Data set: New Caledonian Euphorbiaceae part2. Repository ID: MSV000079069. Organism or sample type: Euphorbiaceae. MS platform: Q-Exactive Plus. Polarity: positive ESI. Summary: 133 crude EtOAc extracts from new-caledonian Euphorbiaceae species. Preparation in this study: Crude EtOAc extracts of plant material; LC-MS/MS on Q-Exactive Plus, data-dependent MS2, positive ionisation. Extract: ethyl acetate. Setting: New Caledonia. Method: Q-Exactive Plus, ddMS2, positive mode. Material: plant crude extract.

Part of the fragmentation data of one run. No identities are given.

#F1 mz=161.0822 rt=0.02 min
68.050; I=36
69.045; I=15
93.045; I=49
95.061; I=18
96.045; I=22
119.060; I=20
120.056; I=69
121.064; I=30
134.071; I=15
161.082; I=100

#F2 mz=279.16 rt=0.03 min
57.070; I=8
95.971; I=4
149.023; I=100
219.056; I=8

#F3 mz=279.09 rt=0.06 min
66.093; I=4
131.153; I=5
149.023; I=100
279.093; I=26

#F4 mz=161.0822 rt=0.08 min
68.050; I=31
92.050; I=10
93.045; I=49
95.061; I=21
96.045; I=23
119.061; I=12
120.056; I=61
121.064; I=25
134.071; I=12
161.083; I=100

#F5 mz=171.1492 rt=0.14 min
72.045; I=65
83.086; I=29
89.072; I=100
103.882; I=5
171.149; I=69

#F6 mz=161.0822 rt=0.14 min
54.035; I=6
68.050; I=32
79.029; I=7
93.045; I=52
95.061; I=18
96.045; I=24
120.056; I=80
121.064; I=18
134.071; I=19
161.082; I=100

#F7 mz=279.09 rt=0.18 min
57.071; I=4
126.089; I=4
149.023; I=100
276.136; I=4
279.093; I=33

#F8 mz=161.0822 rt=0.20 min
54.035; I=20
68.050; I=47
93.045; I=64
95.061; I=19
96.045; I=26
119.061; I=16
120.056; I=94
121.064; I=24
134.071; I=17
161.082; I=100

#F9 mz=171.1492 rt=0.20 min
72.045; I=97
83.086; I=15
89.071; I=96
171.149; I=100

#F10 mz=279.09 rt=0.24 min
78.907; I=4
101.065; I=5
149.023; I=100
263.729; I=5
279.094; I=36

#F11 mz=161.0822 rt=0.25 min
68.050; I=36
79.029; I=21
93.045; I=72
96.045; I=24
111.055; I=8
119.060; I=26
120.056; I=71
121.063; I=28
134.071; I=25
161.082; I=100

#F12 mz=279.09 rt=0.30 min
119.085; I=5
149.023; I=100
219.055; I=7
264.920; I=5
279.092; I=32

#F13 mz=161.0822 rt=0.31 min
54.034; I=8
68.050; I=34
93.045; I=58
95.061; I=15
96.045; I=21
119.061; I=23
120.056; I=75
121.064; I=25
134.071; I=20
161.082; I=100

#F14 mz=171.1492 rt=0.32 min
72.045; I=77
83.086; I=22
89.071; I=97
155.840; I=6
171.149; I=100

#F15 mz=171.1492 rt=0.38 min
55.055; I=6
72.045; I=64
83.086; I=21
89.071; I=100
171.149; I=88

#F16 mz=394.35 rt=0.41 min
159.048; I=14
159.828; I=14
326.282; I=16
394.347; I=100

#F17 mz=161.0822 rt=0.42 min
68.050; I=40
69.045; I=9
93.045; I=78
95.061; I=21
96.045; I=23
119.061; I=20
120.056; I=84
121.064; I=24
134.071; I=21
161.082; I=100

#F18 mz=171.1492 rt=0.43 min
60.058; I=5
72.045; I=72
83.086; I=23
89.071; I=100
171.149; I=82

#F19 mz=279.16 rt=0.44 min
64.732; I=4
65.402; I=19
69.318; I=4
149.023; I=100
167.435; I=4

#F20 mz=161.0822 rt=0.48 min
68.050; I=34
92.050; I=8
93.045; I=66
95.061; I=15
96.045; I=21
119.060; I=18
120.056; I=61
121.064; I=22
134.071; I=9
161.082; I=100

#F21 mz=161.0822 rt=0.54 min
68.050; I=25
79.030; I=12
93.045; I=56
95.061; I=20
96.045; I=23
119.061; I=19
120.056; I=81
121.064; I=26
134.071; I=13
161.082; I=100

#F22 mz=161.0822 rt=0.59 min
54.035; I=16
68.050; I=31
93.045; I=64
95.061; I=19
96.045; I=27
119.061; I=21
120.056; I=75
121.064; I=30
134.071; I=23
161.082; I=100

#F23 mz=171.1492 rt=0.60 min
72.045; I=75
83.086; I=22
89.071; I=100
113.148; I=5
171.149; I=76

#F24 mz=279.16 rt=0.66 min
62.979; I=4
149.023; I=100
150.899; I=4
219.057; I=7

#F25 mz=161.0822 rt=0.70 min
68.050; I=50
92.050; I=11
93.045; I=93
95.061; I=11
96.045; I=28
119.061; I=20
120.056; I=97
121.064; I=25
134.072; I=30
161.082; I=100

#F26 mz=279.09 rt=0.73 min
67.886; I=5
71.023; I=4
71.086; I=5
106.017; I=5
149.023; I=100
164.083; I=5
279.092; I=38

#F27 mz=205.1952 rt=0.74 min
60.030; I=26
69.070; I=47
81.070; I=32
95.086; I=100
97.953; I=29
109.101; I=62
114.140; I=25
149.133; I=53

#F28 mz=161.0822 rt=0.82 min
68.050; I=22
79.030; I=17
93.045; I=40
95.061; I=11
96.045; I=12
119.061; I=11
120.056; I=69
121.064; I=45
134.071; I=22
161.082; I=100

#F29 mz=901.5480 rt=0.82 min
499.213; I=25
517.224; I=23
518.228; I=6
529.223; I=24
535.236; I=5
545.218; I=100
546.222; I=19
555.203; I=7
573.213; I=27
605.240; I=12

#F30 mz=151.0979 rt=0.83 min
61.011; I=100
69.934; I=11
72.937; I=20
90.948; I=8
102.930; I=10
120.940; I=43
128.971; I=15
135.927; I=21
138.950; I=14
146.981; I=16

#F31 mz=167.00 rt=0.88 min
61.011; I=29
78.014; I=17
79.022; I=49
134.920; I=80
139.000; I=18
141.016; I=18
142.967; I=54
143.967; I=14
152.930; I=20
157.011; I=100

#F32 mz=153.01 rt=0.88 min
61.011; I=16
63.007; I=18
79.022; I=43
101.014; I=40
109.011; I=71
111.969; I=23
123.008; I=100
130.967; I=19
141.016; I=15
148.977; I=20

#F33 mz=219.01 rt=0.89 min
61.011; I=26
134.956; I=51
150.951; I=36
152.967; I=18
157.011; I=55
158.013; I=10
159.007; I=100
178.946; I=10
192.962; I=52
219.010; I=11

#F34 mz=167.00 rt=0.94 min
61.011; I=26
79.022; I=34
116.909; I=12
134.920; I=65
139.000; I=17
141.016; I=14
142.967; I=47
143.967; I=12
152.930; I=15
157.011; I=100

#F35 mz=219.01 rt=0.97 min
61.011; I=27
134.956; I=38
150.951; I=20
152.967; I=12
157.011; I=66
158.014; I=16
159.007; I=100
174.952; I=9
192.962; I=49
219.010; I=12

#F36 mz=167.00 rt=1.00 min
61.011; I=27
79.022; I=28
116.909; I=10
134.920; I=60
139.000; I=19
141.016; I=18
142.967; I=41
143.967; I=11
152.930; I=14
157.011; I=100

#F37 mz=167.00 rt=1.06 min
61.011; I=23
79.022; I=26
116.909; I=12
134.920; I=52
139.000; I=17
141.016; I=16
142.967; I=40
143.967; I=9
152.930; I=12
157.011; I=100

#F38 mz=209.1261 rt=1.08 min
61.011; I=6
81.070; I=19
134.920; I=19
167.954; I=20
184.969; I=13
185.928; I=48
185.964; I=21
186.928; I=15
203.938; I=100
209.126; I=83

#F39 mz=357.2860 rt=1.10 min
96.081; I=15
114.092; I=91
131.118; I=32
209.165; I=25
227.175; I=100
244.202; I=49
322.249; I=11
339.275; I=11
340.259; I=31
357.286; I=43

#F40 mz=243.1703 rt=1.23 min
84.960; I=4
85.065; I=39
113.060; I=28
114.092; I=100
115.095; I=3
131.118; I=13
208.133; I=3

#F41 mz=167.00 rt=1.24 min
61.011; I=23
79.022; I=21
116.909; I=11
134.920; I=49
139.000; I=20
141.016; I=15
142.967; I=36
143.967; I=10
152.930; I=10
157.011; I=100

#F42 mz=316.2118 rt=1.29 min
84.081; I=5
85.065; I=9
102.092; I=8
115.039; I=7
123.117; I=6
159.065; I=26
176.092; I=26
216.123; I=100
217.126; I=7
316.212; I=19

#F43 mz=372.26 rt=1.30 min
89.060; I=65
103.914; I=5
114.091; I=8
133.086; I=22
223.891; I=8
294.955; I=100

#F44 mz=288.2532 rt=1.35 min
62.061; I=12
69.071; I=7
85.065; I=5
102.092; I=100
123.117; I=3
128.107; I=4
184.170; I=5
202.180; I=27
288.253; I=37

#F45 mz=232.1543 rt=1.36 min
55.055; I=5
69.071; I=5
83.049; I=2
96.081; I=6
101.060; I=6
114.092; I=100
115.076; I=3
115.095; I=4
132.102; I=18
214.144; I=25

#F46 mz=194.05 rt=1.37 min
133.028; I=100
134.032; I=16
135.044; I=9
137.060; I=18
149.060; I=14
165.055; I=20
166.995; I=17
178.026; I=41
185.006; I=12
194.053; I=97

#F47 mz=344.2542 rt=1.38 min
89.060; I=6
96.081; I=6
114.092; I=100
131.118; I=18
214.143; I=3
227.175; I=36
228.159; I=12
244.201; I=12
326.244; I=13
327.226; I=11

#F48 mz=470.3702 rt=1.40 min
96.081; I=23
114.092; I=100
209.165; I=47
227.175; I=90
244.202; I=42
322.248; I=32
340.259; I=41
357.286; I=46
453.343; I=23
470.370; I=43

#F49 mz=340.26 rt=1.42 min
69.070; I=13
96.081; I=82
113.108; I=33
114.092; I=100
209.165; I=96
226.191; I=12
227.175; I=48
228.159; I=13
322.248; I=27
340.258; I=55

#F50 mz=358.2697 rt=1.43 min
96.081; I=11
114.092; I=100
132.102; I=7
209.165; I=10
227.175; I=38
228.159; I=42
245.186; I=19
340.257; I=7
341.242; I=9
358.270; I=10

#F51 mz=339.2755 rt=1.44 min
65.938; I=2
96.081; I=11
113.107; I=3
114.091; I=31
131.118; I=1
209.165; I=8
226.191; I=3
227.175; I=13
322.249; I=2
339.275; I=100

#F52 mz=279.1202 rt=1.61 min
61.011; I=30
62.019; I=7
116.922; I=5
149.023; I=100
204.075; I=7
214.814; I=4
219.058; I=7
279.120; I=96

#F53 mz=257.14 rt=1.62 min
101.950; I=16
133.065; I=33
134.956; I=100
137.060; I=60
150.951; I=73
152.967; I=32
168.961; I=13
178.946; I=46
196.956; I=26
197.974; I=17

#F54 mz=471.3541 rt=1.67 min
63.904; I=41
114.092; I=100
209.165; I=41
227.175; I=53
228.159; I=85
245.186; I=54
340.259; I=33
341.242; I=38
358.270; I=60
471.355; I=46

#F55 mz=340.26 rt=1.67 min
63.952; I=21
69.070; I=13
96.081; I=73
113.108; I=32
114.092; I=83
209.165; I=100
226.191; I=9
227.175; I=48
322.248; I=24
340.259; I=59

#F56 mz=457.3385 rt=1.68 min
96.081; I=13
114.092; I=100
131.118; I=13
209.165; I=8
227.175; I=50
228.159; I=18
244.202; I=17
340.260; I=12
357.286; I=10
439.327; I=12

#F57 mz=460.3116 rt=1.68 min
55.943; I=3
64.901; I=16
83.899; I=3
87.045; I=4
89.060; I=100
133.086; I=32
173.095; I=3

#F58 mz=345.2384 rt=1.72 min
69.070; I=3
96.081; I=5
114.091; I=100
115.076; I=3
132.102; I=16
227.175; I=8
228.159; I=58
229.163; I=3
245.186; I=14
327.228; I=25

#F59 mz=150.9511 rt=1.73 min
61.011; I=100
72.938; I=19
90.948; I=12
102.930; I=9
105.963; I=15
107.960; I=11
120.941; I=39
135.928; I=21
138.951; I=15
150.951; I=34

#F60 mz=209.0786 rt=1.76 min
134.920; I=14
149.060; I=6
167.917; I=5
167.954; I=17
184.970; I=20
185.928; I=56
185.964; I=28
186.927; I=27
203.938; I=100
209.079; I=13

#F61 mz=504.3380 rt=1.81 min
63.912; I=18
63.916; I=19
87.044; I=4
89.060; I=100
133.086; I=26
233.256; I=2
338.905; I=2

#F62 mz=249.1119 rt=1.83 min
129.070; I=22
131.085; I=32
159.080; I=67
171.080; I=19
187.075; I=47
188.925; I=26
189.091; I=25
204.078; I=33
231.101; I=20
249.112; I=100

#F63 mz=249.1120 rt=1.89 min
129.070; I=23
131.086; I=34
157.065; I=18
159.080; I=79
161.096; I=23
187.075; I=54
189.091; I=27
204.078; I=34
231.101; I=25
249.112; I=100

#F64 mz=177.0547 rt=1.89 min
105.070; I=24
128.951; I=6
129.034; I=72
130.037; I=4
133.065; I=5
147.044; I=100
148.047; I=5
149.060; I=3
159.044; I=5
177.055; I=55

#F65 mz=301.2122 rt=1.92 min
62.019; I=30
69.070; I=2
114.092; I=100
132.102; I=7
134.919; I=3
150.951; I=2
161.943; I=4
223.943; I=4
228.159; I=7
245.185; I=2

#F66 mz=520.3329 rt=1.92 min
50.059; I=2
64.083; I=10
64.087; I=16
87.045; I=4
89.060; I=100
133.086; I=26
238.865; I=2

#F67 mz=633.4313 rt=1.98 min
55.039; I=1
241.969; I=1
427.668; I=1
601.544; I=1
633.430; I=100

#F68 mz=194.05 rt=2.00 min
133.028; I=96
134.032; I=15
137.060; I=17
145.028; I=7
149.060; I=13
165.055; I=20
177.055; I=7
178.026; I=42
179.029; I=8
194.053; I=100

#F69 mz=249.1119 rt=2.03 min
129.070; I=21
131.086; I=36
159.080; I=81
161.096; I=23
171.080; I=17
187.075; I=60
189.091; I=27
204.078; I=35
231.101; I=25
249.112; I=100

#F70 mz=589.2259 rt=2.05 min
75.963; I=2
139.925; I=2
172.857; I=2
397.124; I=9
398.258; I=3
427.133; I=2
443.165; I=12
574.200; I=3
589.226; I=100

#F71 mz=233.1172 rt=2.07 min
141.070; I=17
145.065; I=43
145.101; I=19
158.073; I=31
169.065; I=21
173.096; I=61
192.078; I=36
201.091; I=88
205.086; I=20
233.117; I=100

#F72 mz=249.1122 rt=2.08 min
129.070; I=21
131.085; I=33
159.080; I=77
161.096; I=24
171.080; I=19
187.075; I=56
189.091; I=26
204.078; I=31
231.102; I=22
249.112; I=100

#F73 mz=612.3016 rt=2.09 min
65.014; I=28
85.030; I=4
111.003; I=4
223.918; I=4
249.112; I=100
249.160; I=4
250.115; I=8
460.827; I=4
550.872; I=4
564.872; I=5

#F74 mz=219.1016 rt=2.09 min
129.070; I=14
131.086; I=30
141.070; I=17
157.065; I=18
159.080; I=32
174.068; I=44
175.075; I=14
189.091; I=100
201.091; I=36
219.101; I=42

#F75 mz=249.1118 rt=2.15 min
129.070; I=23
131.086; I=32
157.065; I=17
159.080; I=67
161.096; I=22
187.075; I=47
189.091; I=27
204.078; I=34
231.102; I=19
249.112; I=100

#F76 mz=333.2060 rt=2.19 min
71.050; I=13
95.086; I=7
97.065; I=13
119.086; I=13
145.101; I=7
159.117; I=16
173.132; I=14
187.111; I=47
201.128; I=8
333.205; I=100

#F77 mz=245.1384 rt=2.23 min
55.055; I=24
57.034; I=22
67.055; I=15
81.070; I=9
83.086; I=32
97.102; I=100
107.086; I=21
125.096; I=91
171.101; I=12
189.112; I=19

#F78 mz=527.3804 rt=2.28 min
96.081; I=5
114.092; I=100
209.165; I=8
227.175; I=7
228.159; I=40
245.186; I=8
322.249; I=4
340.259; I=5
341.243; I=15
358.270; I=6

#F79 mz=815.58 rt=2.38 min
64.106; I=3
815.581; I=100

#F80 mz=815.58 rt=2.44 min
71.959; I=1
74.094; I=1
230.190; I=1
815.580; I=100

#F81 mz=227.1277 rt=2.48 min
67.055; I=18
69.071; I=27
79.055; I=47
81.070; I=33
93.070; I=47
95.086; I=22
121.101; I=100
135.117; I=26
139.112; I=23
145.101; I=20

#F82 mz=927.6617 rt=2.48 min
927.661; I=100

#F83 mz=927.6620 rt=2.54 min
927.661; I=100

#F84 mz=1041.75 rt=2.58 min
1040.745; I=86
1041.748; I=100

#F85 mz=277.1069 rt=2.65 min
170.072; I=39
171.080; I=20
187.075; I=8
198.067; I=13
199.075; I=11
216.078; I=44
219.065; I=21
231.101; I=65
262.083; I=9
277.107; I=100

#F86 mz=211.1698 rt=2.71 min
71.050; I=52
81.071; I=16
95.086; I=21
99.045; I=14
105.070; I=32
107.086; I=100
125.097; I=14
133.101; I=15
135.117; I=31
175.149; I=26

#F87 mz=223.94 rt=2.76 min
62.019; I=100
64.093; I=13
71.930; I=15
90.948; I=12
93.070; I=12
118.925; I=10
155.975; I=19
165.007; I=30
165.055; I=17
177.956; I=15

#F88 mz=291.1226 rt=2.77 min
159.080; I=22
170.072; I=19
171.080; I=16
187.075; I=29
189.091; I=14
204.078; I=12
216.078; I=28
231.101; I=74
249.112; I=100
291.122; I=38

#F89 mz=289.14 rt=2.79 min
181.101; I=19
183.116; I=5
209.096; I=51
210.100; I=4
213.091; I=2
227.107; I=3
247.096; I=2
253.122; I=47
254.126; I=3
289.143; I=100

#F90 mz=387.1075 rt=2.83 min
114.091; I=32
131.049; I=75
147.044; I=23
150.067; I=36
162.067; I=69
179.034; I=25
207.029; I=100
209.044; I=39
263.054; I=24
337.070; I=26

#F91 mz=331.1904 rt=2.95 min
64.076; I=17
171.117; I=36
185.132; I=15
187.112; I=14
211.112; I=20
213.127; I=22
225.164; I=25
267.174; I=17
295.169; I=20
313.179; I=100

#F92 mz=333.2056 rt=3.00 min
93.070; I=16
107.086; I=16
161.059; I=29
171.117; I=17
175.111; I=17
217.122; I=43
235.132; I=69
297.184; I=17
315.195; I=58
333.204; I=100

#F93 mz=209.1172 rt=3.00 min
67.055; I=38
79.055; I=52
81.070; I=51
93.070; I=88
95.086; I=100
107.086; I=76
109.101; I=48
135.117; I=79
145.101; I=52
163.111; I=40

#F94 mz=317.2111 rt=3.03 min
95.086; I=12
147.080; I=8
161.096; I=8
173.096; I=11
197.132; I=8
215.143; I=22
217.122; I=100
218.126; I=8
299.200; I=16
317.210; I=17

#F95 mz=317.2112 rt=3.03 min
81.070; I=9
95.086; I=15
107.086; I=10
161.096; I=12
173.096; I=14
215.143; I=24
217.122; I=100
218.126; I=22
299.201; I=19
317.211; I=16

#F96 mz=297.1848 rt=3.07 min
93.070; I=12
95.086; I=9
107.086; I=8
145.101; I=100
157.101; I=9
195.117; I=24
209.132; I=9
236.984; I=11
251.179; I=39
297.185; I=51

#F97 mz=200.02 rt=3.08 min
108.057; I=35
128.002; I=7
143.026; I=42
144.029; I=5
145.023; I=11
155.026; I=17
171.002; I=6
183.992; I=10
197.000; I=5
200.019; I=100

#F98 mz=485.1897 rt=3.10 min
79.021; I=3
114.092; I=14
129.052; I=2
184.170; I=3
205.880; I=3
212.986; I=2
379.125; I=12
380.134; I=2
447.370; I=3
485.189; I=100

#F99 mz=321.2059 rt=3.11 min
81.070; I=30
95.086; I=33
107.086; I=31
119.086; I=32
121.101; I=30
131.086; I=34
133.101; I=32
145.101; I=32
197.133; I=33
303.195; I=100

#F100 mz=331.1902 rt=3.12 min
93.070; I=13
107.086; I=18
121.101; I=16
145.101; I=14
149.096; I=16
187.112; I=15
233.117; I=20
253.195; I=21
271.205; I=100
331.188; I=16
